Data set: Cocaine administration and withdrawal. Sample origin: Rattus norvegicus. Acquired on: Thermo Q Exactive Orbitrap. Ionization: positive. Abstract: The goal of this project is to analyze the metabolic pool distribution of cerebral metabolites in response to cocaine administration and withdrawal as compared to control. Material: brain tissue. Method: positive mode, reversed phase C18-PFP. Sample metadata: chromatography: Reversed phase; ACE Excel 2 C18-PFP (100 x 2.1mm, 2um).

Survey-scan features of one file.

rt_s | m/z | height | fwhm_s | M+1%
256 | 178.1 | 2.7e4 | 7 | -
257 | 786.9 | 7.8e4 | 4 | -
257 | 973.6 | 7.4e4 | 3 | 79
257 | 323.9 | 6.2e4 | 2 | 22
257 | 307.2 | 5.8e4 | 3 | -
257 | 520.3 | 3.7e4 | 4 | -
257 | 985.7 | 3.4e4 | 5 | -
257 | 993.0 | 7.0e4 | 3 | -
257 | 929.1 | 6.3e4 | 2 | -
257 | 995.1 | 4.2e4 | 3 | -
258 | 539.5 | 7.0e4 | 2 | -
258 | 532.2 | 7.0e4 | 2 | -
258 | 520.7 | 6.5e4 | 3 | -
258 | 526.4 | 6.0e4 | 2 | 20
258 | 533.2 | 4.6e4 | 2 | -
258 | 534.9 | 2.9e4 | 5 | -
258 | 957.2 | 5.5e4 | 2 | -
258 | 394.2 | 4.0e4 | 4 | 43
259 | 546.9 | 7.1e4 | 2 | 56
259 | 535.5 | 6.0e4 | 2 | 16
259 | 554.0 | 5.9e4 | 3 | -
259 | 997.3 | 4.9e4 | 4 | -
259 | 900.4 | 4.6e4 | 2 | -
259 | 89.3 | 3.1e4 | 4 | -
259 | 541.2 | 8.1e4 | 2 | 28
259 | 885.9 | 4.0e4 | 2 | -
259 | 537.5 | 3.7e4 | 3 | -
259 | 86.5 | 3.4e4 | 6 | -
259 | 819.5 | 2.9e4 | 3 | 73
259 | 954.3 | 4.4e4 | 3 | -
259 | 968.5 | 4.3e4 | 3 | 62
259 | 953.5 | 4.3e4 | 2 | -
259 | 160.2 | 4.2e4 | 10 | -
259 | 865.5 | 4.0e4 | 6 | -
259 | 892.2 | 3.2e4 | 3 | -
259 | 970.1 | 2.9e4 | 6 | -
260 | 958.3 | 6.5e4 | 4 | 51
260 | 955.6 | 5.7e4 | 3 | -
260 | 949.7 | 4.9e4 | 5 | -
260 | 938.5 | 4.6e4 | 3 | -
